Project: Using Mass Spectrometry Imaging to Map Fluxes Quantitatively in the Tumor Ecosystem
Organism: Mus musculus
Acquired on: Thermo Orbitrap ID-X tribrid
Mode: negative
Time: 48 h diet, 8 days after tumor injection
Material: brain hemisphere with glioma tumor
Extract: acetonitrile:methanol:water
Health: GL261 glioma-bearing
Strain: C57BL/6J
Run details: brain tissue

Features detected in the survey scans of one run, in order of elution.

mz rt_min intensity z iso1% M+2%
96.970 2.36 2.3e3 - - -
156.944 2.36 2.0e3 - - -
155.001 2.36 1.9e3 - - -
93.973 2.36 1.8e3 - - -
372.970 2.36 1.8e3 - - -
117.019 2.36 1.8e3 - - -
708.678 2.36 1.6e3 - - -
74.025 2.36 1.6e3 - - -
708.352 2.36 1.5e3 - - -
358.881 2.36 1.4e3 - - -
112.985 2.40 2.5e4 - - -
201.113 2.40 2.2e3 - - -
95.025 2.40 2.1e3 - - -
93.035 2.40 1.8e3 - - -
821.566 2.40 1.5e3 - - -
96.977 2.43 2.2e4 - - -
272.884 2.43 9.6e3 - - -
99.009 2.43 5.9e3 - - -
79.030 2.43 3.7e3 - - -
474.843 2.43 3.7e3 - - -
396.866 2.43 3.7e3 - - -
114.936 2.43 3.2e3 - - -
143.108 2.43 3.0e3 - - -
121.041 2.43 2.9e3 - - -
115.040 2.43 2.4e3 - - -
223.040 2.43 2.2e3 - - -
313.932 2.43 2.1e3 - - -
310.903 2.43 2.1e3 - - -
518.852 2.43 2.0e3 - - -
149.047 2.43 1.7e3 - - -
790.531 2.43 1.4e3 - - -
275.935 2.43 1.4e3 - - -
119.035 2.46 9.1e3 - - -
276.932 2.46 6.7e3 - - -
79.957 2.46 6.3e3 - - -
255.229 2.46 5.7e3 - - -
111.009 2.46 4.5e3 - - -
140.986 2.46 3.9e3 - - -
292.892 2.46 3.1e3 - - -
325.968 2.46 2.8e3 - - -
80.965 2.46 2.5e3 - - -
337.899 2.46 2.3e3 - - -
130.087 2.46 2.0e3 - - -
403.945 2.46 1.9e3 - - -
197.958 2.46 1.9e3 - - -
350.861 2.46 1.8e3 - - -
88.004 2.46 1.8e3 - - -
313.931 2.46 1.4e3 - - -
338.897 2.46 1.4e3 - - -
221.012 2.49 6.9e3 - - -
75.009 2.49 6.0e3 - - -
92.022 2.49 5.9e3 - - -
78.959 2.49 5.7e3 - - -
101.061 2.49 4.9e3 - - -
153.998 2.49 4.7e3 - - -
482.256 2.49 3.8e3 - - -
155.947 2.49 3.4e3 - - -
153.006 2.49 3.3e3 - - -
173.957 2.49 3.2e3 - - -
133.050 2.49 2.9e3 - - -
102.056 2.49 2.8e3 - - -
173.082 2.49 2.3e3 - - -
129.056 2.49 2.2e3 - - -
722.351 2.49 1.9e3 - - -
117.019 2.49 1.8e3 - - -
96.960 2.49 1.5e3 - - -
255.089 2.49 1.4e3 - - -
96.977 2.52 2.3e4 - - -
87.045 2.52 1.5e4 1 7 -
135.044 2.52 1.2e4 - - -
99.926 2.52 8.1e3 - - -
138.019 2.52 2.0e3 - - -
171.066 2.52 1.8e3 - - -
834.521 2.52 1.6e3 - - -
179.059 2.52 1.5e3 - - -
177.034 2.52 1.4e3 - - -
255.229 2.56 8.2e3 - - -
107.035 2.56 6.1e3 - - -
159.030 2.56 3.0e3 - - -
87.004 2.56 2.1e3 - - -
359.126 2.56 2.1e3 - - -
281.249 2.56 2.0e3 - - -
526.021 2.59 4.7e3 1 46 -
116.035 2.59 4.5e3 - - -
148.040 2.59 2.5e3 - - -
603.996 2.59 2.2e3 - - -
92.025 2.62 2.2e4 - - -
448.042 2.62 1.8e4 1 10 5
191.020 2.62 1.3e4 - - -
534.188 2.62 1.3e4 1 20 -
199.025 2.62 1.3e4 1 9 -
329.085 2.62 1.2e4 1 8 -
77.970 2.62 1.1e4 - - -
404.034 2.62 1.0e4 1 16 -
541.170 2.62 7.6e3 1 22 -
555.166 2.62 4.9e3 1 41 -
447.043 2.62 4.1e3 - - -
477.178 2.62 3.5e3 - - -
326.056 2.62 3.3e3 - - -
466.122 2.62 3.1e3 - - -
715.134 2.62 2.8e3 - - -
332.061 2.62 2.7e3 - - -
141.019 2.62 2.4e3 - - -
130.087 2.62 2.4e3 - - -
622.008 2.62 2.4e3 - - -
637.155 2.62 2.2e3 - - -
74.025 2.62 2.1e3 - - -
266.085 2.62 2.0e3 - - -
525.023 2.62 1.9e3 - - -
171.103 2.62 1.9e3 - - -
194.940 2.62 1.9e3 - - -
266.083 2.62 1.7e3 - - -
370.063 2.62 1.7e3 - - -
225.161 2.62 1.5e3 - - -
326.111 2.65 1.4e4 1 8 -
288.072 2.65 1.4e4 - - -
133.051 2.65 9.7e3 1 16 106
526.017 2.65 6.8e3 1 32 -
173.495 2.65 6.6e3 - - -
92.022 2.65 6.4e3 - - -
147.030 2.65 4.7e3 - - -
161.045 2.65 4.6e3 - - -
170.997 2.65 3.4e3 - - -
466.124 2.65 3.1e3 - - -
235.040 2.65 2.9e3 - - -
79.030 2.65 2.9e3 - - -
302.067 2.65 2.8e3 - - -
147.066 2.65 1.4e3 - - -
99.926 2.68 8.8e3 - - -
541.175 2.68 5.4e3 1 31 -
555.171 2.68 3.4e3 - - -
129.056 2.68 2.3e3 - - -
177.034 2.68 2.1e3 - - -
129.092 2.68 1.9e3 - - -
366.014 2.68 1.6e3 - - -
134.055 2.68 1.6e3 - - -
629.993 2.68 1.5e3 - - -
175.025 2.71 1.1e4 - - -
111.020 2.71 1.0e4 - - -
121.029 2.71 6.9e3 - - -
161.009 2.71 4.6e3 - - -
447.046 2.71 3.9e3 - - -
197.043 2.71 3.2e3 - - -
115.076 2.71 2.7e3 - - -
540.178 2.71 1.6e3 - - -
191.020 2.74 1.8e4 - - -
157.123 2.74 9.3e3 - - -
78.959 2.74 6.4e3 - - -
78.967 2.74 6.0e3 - - -
100.053 2.74 4.6e3 - - -
121.041 2.74 2.7e3 - - -
100.986 2.74 2.7e3 - - -
357.089 2.74 2.6e3 - - -
126.987 2.74 2.1e3 - - -
201.113 2.77 2.4e4 - - -
93.001 2.77 2.4e4 - - -
87.009 2.77 7.8e3 - - -
130.931 2.77 5.4e3 - - -
88.040 2.77 5.1e3 - - -
395.132 2.77 4.3e3 1 19 -
143.035 2.77 3.5e3 - - -
178.051 2.77 3.1e3 - - -
396.866 2.77 3.0e3 - - -
174.954 2.77 2.5e3 - - -
199.170 2.77 2.2e3 - - -
708.686 2.77 2.2e3 - - -
85.030 2.80 1.5e4 - - -
482.349 2.80 5.9e3 - - -
117.929 2.80 4.4e3 - - -
98.025 2.80 4.0e3 - - -
71.014 2.80 3.5e3 - - -
148.040 2.80 2.5e3 - - -
144.975 2.80 1.5e3 - - -
96.977 2.83 2.3e4 - - -
83.025 2.83 1.5e4 - - -
99.926 2.83 8.4e3 - - -
99.009 2.83 8.0e3 - - -
106.981 2.83 6.4e3 - - -
155.002 2.83 5.0e3 - - -
145.014 2.83 4.0e3 - - -
195.906 2.83 3.8e3 - - -
201.109 2.83 3.4e3 - - -
168.050 2.83 2.2e3 - - -
130.087 2.83 2.1e3 - - -
83.014 2.83 2.1e3 - - -
81.953 2.83 2.1e3 - - -
306.943 2.83 2.0e3 - - -
90.010 2.83 1.5e3 - - -
146.046 2.86 5.8e3 - - -
376.934 2.86 4.1e3 1 20 -
255.227 2.86 2.9e3 - - -
722.689 2.86 2.8e3 - - -
80.965 2.86 2.5e3 - - -
105.044 2.86 1.7e3 - - -
99.045 2.86 1.6e3 - - -
100.555 2.86 1.5e3 - - -
100.053 2.90 1.8e4 - - -
116.927 2.90 6.1e3 - - -
112.050 2.90 5.0e3 - - -
147.030 2.90 3.2e3 - - -
91.030 2.90 1.9e3 - - -
483.354 2.90 1.9e3 - - -
150.017 2.90 1.8e3 - - -
300.953 2.90 1.5e3 - - -
298.957 2.93 1.3e4 - - -
78.959 2.93 6.7e3 - - -
78.967 2.93 6.5e3 - - -
106.981 2.93 5.8e3 - - -
101.061 2.93 5.5e3 - - -
414.876 2.93 4.0e3 1 44 16
139.113 2.93 3.8e3 - - -
143.108 2.93 3.8e3 - - -
129.018 2.93 3.3e3 - - -
87.004 2.93 2.8e3 - - -
144.030 2.93 2.8e3 - - -
337.898 2.93 2.5e3 - - -
483.350 2.93 1.7e3 - - -
297.153 2.93 1.7e3 - - -
475.842 2.93 1.5e3 - - -
157.123 2.96 9.7e3 1 13 -
131.035 2.96 5.9e3 - - -
102.056 2.96 4.1e3 - - -
194.940 2.96 3.2e3 - - -
169.098 2.96 2.5e3 - - -
233.030 2.96 2.1e3 - - -
317.018 2.96 1.9e3 - - -
116.934 2.96 1.9e3 - - -
709.016 2.96 1.4e3 - - -
379.977 2.96 1.4e3 - - -
75.008 2.99 1.7e4 - - -
235.954 2.99 1.4e4 - - -
255.229 2.99 1.0e4 - - -
276.932 2.99 9.7e3 - - -
302.001 2.99 8.3e3 - - -
71.014 2.99 8.2e3 - - -
91.039 2.99 6.8e3 - - -
328.045 2.99 6.4e3 - - -
170.997 2.99 3.1e3 - - -
335.902 2.99 2.5e3 - - -
117.036 2.99 1.9e3 - - -
166.051 2.99 1.7e3 - - -
176.056 2.99 1.6e3 - - -
142.051 2.99 1.5e3 - - -
518.851 2.99 1.4e3 - - -
99.009 3.02 8.7e3 - - -
111.009 3.02 6.1e3 - - -
87.009 3.02 5.7e3 - - -
140.986 3.02 5.0e3 - - -
100.986 3.02 3.6e3 - - -
820.564 3.02 2.2e3 - - -
105.044 3.02 2.0e3 - - -
275.935 3.02 2.0e3 - - -
310.902 3.02 1.9e3 - - -
189.004 3.02 1.7e3 - - -
794.559 3.02 1.7e3 - - -
177.040 3.02 1.5e3 - - -
92.022 3.05 7.0e3 - - -
110.025 3.05 4.3e3 - - -
164.058 3.05 2.3e3 - - -
99.045 3.05 2.1e3 - - -
126.020 3.05 1.4e3 - - -
171.066 3.08 1.1e4 - - -
99.926 3.08 7.7e3 - - -
138.020 3.08 2.2e3 - - -
162.982 3.08 1.9e3 - - -
243.058 3.11 1.8e4 - - -
372.105 3.11 1.6e4 1 15 -
251.079 3.11 1.6e4 1 9 -
119.035 3.11 1.0e4 - - -
328.046 3.11 7.2e3 - - -
130.931 3.11 6.8e3 - - -
369.061 3.11 6.4e3 1 13 -
121.029 3.11 5.9e3 - - -
155.002 3.11 5.5e3 - - -
243.056 3.11 5.4e3 - - -
101.061 3.11 4.8e3 - - -
189.077 3.11 3.9e3 - - -
79.030 3.11 3.3e3 - - -
438.323 3.11 3.2e3 - - -
117.019 3.11 2.7e3 - - -
426.015 3.11 2.3e3 - - -
456.324 3.11 2.0e3 - - -
572.115 3.11 1.4e3 - - -
143.035 3.15 1.4e4 - - -
381.006 3.15 1.0e4 - - -
135.029 3.15 8.6e3 - - -
131.035 3.15 8.2e3 - - -
265.044 3.15 7.1e3 - - -
219.015 3.15 7.0e3 - - -
127.076 3.15 6.4e3 - - -
88.040 3.15 5.3e3 - - -
509.115 3.15 3.9e3 - - -
132.929 3.15 3.0e3 - - -
112.017 3.15 2.9e3 - - -
115.040 3.15 2.7e3 - - -
129.056 3.15 2.5e3 - - -
191.056 3.15 2.4e3 - - -
99.045 3.15 2.4e3 - - -
116.934 3.15 2.1e3 - - -
303.029 3.15 2.0e3 - - -
154.087 3.15 2.0e3 - - -
173.082 3.15 1.9e3 - - -
243.053 3.15 1.4e3 - - -
289.068 3.18 1.7e4 1 13 -
111.009 3.18 9.0e3 - - -
140.986 3.18 6.4e3 - - -
494.123 3.18 5.1e3 - - -
200.057 3.18 4.9e3 - - -
502.992 3.18 4.7e3 1 31 -
82.030 3.18 4.4e3 - - -
327.064 3.18 4.1e3 - - -
454.151 3.18 4.0e3 - - -
199.170 3.18 3.1e3 - - -
140.035 3.18 2.9e3 - - -
253.050 3.18 2.8e3 - - -
189.004 3.18 2.7e3 - - -
281.036 3.18 2.7e3 - - -
147.030 3.18 2.7e3 - - -
173.045 3.18 2.3e3 - - -
116.072 3.18 2.1e3 - - -
347.036 3.18 2.1e3 - - -
319.079 3.18 2.0e3 - - -
342.988 3.18 2.0e3 - - -
333.109 3.18 1.8e3 - - -
360.998 3.18 1.8e3 - - -
562.959 3.18 1.7e3 - - -
327.045 3.18 1.6e3 - - -
495.119 3.21 1.8e4 1 20 -
99.926 3.21 8.0e3 - - -
279.039 3.21 7.9e3 - - -
157.013 3.21 6.1e3 1 16 110
256.960 3.21 5.7e3 - - -
424.018 3.21 3.8e3 - - -
303.084 3.21 3.8e3 - - -
152.035 3.21 3.5e3 - - -
461.153 3.21 3.4e3 - - -
122.025 3.21 2.8e3 - - -
322.114 3.21 2.0e3 - - -
255.964 3.21 1.8e3 - - -
217.080 3.21 1.7e3 - - -
580.967 3.21 1.4e3 - - -
390.115 3.24 2.1e4 1 11 -
127.076 3.24 1.6e4 1 7 -
189.040 3.24 1.4e4 - - -
159.011 3.24 1.3e4 - - -
110.025 3.24 1.3e4 - - -
187.072 3.24 8.2e3 - - -
173.494 3.24 7.0e3 - - -
72.993 3.24 6.1e3 - - -
136.028 3.24 6.0e3 - - -
121.029 3.24 5.9e3 - - -
415.136 3.24 4.7e3 - - -
154.999 3.24 3.2e3 - - -
494.120 3.24 2.9e3 - - -
669.085 3.24 2.7e3 - - -
274.971 3.24 2.7e3 - - -
158.014 3.24 2.6e3 - - -
111.017 3.24 2.5e3 - - -
417.079 3.24 2.4e3 - - -
598.981 3.24 1.9e3 - - -
255.032 3.24 1.8e3 - - -
221.155 3.24 1.8e3 - - -
435.090 3.24 1.5e3 - - -
304.066 3.24 1.5e3 - - -
341.039 3.24 1.4e3 - - -
501.995 3.24 1.4e3 - - -
379.101 3.27 2.5e4 1 11 -
425.014 3.27 1.4e4 - - -
80.916 3.27 1.4e4 - - -
172.958 3.27 1.4e4 - - -
78.918 3.27 1.3e4 - - -
92.022 3.27 6.9e3 - - -
401.083 3.27 6.7e3 - - -
98.025 3.27 5.5e3 - - -
172.070 3.27 4.4e3 - - -
74.025 3.27 3.2e3 - - -
116.035 3.27 2.9e3 - - -
102.056 3.27 2.8e3 - - -
102.020 3.27 2.7e3 - - -
93.009 3.27 2.3e3 - - -
124.040 3.27 2.0e3 - - -
165.019 3.27 1.9e3 - - -
196.073 3.27 1.7e3 - - -
89.941 3.27 1.4e3 - - -
187.042 3.30 1.1e4 - - -
142.917 3.30 8.7e3 - - -
73.030 3.30 6.0e3 - - -
140.919 3.30 6.0e3 - - -
195.045 3.30 5.7e3 - - -
245.078 3.30 3.8e3 - - -
346.119 3.30 3.7e3 - - -
225.055 3.30 3.5e3 - - -
103.015 3.30 3.2e3 - - -
173.026 3.30 2.8e3 - - -
186.045 3.30 2.2e3 - - -
296.100 3.30 1.6e3 - - -
136.028 3.33 6.6e3 - - -
293.052 3.33 6.5e3 - - -
708.347 3.33 3.7e3 - - -
117.019 3.33 2.3e3 - - -
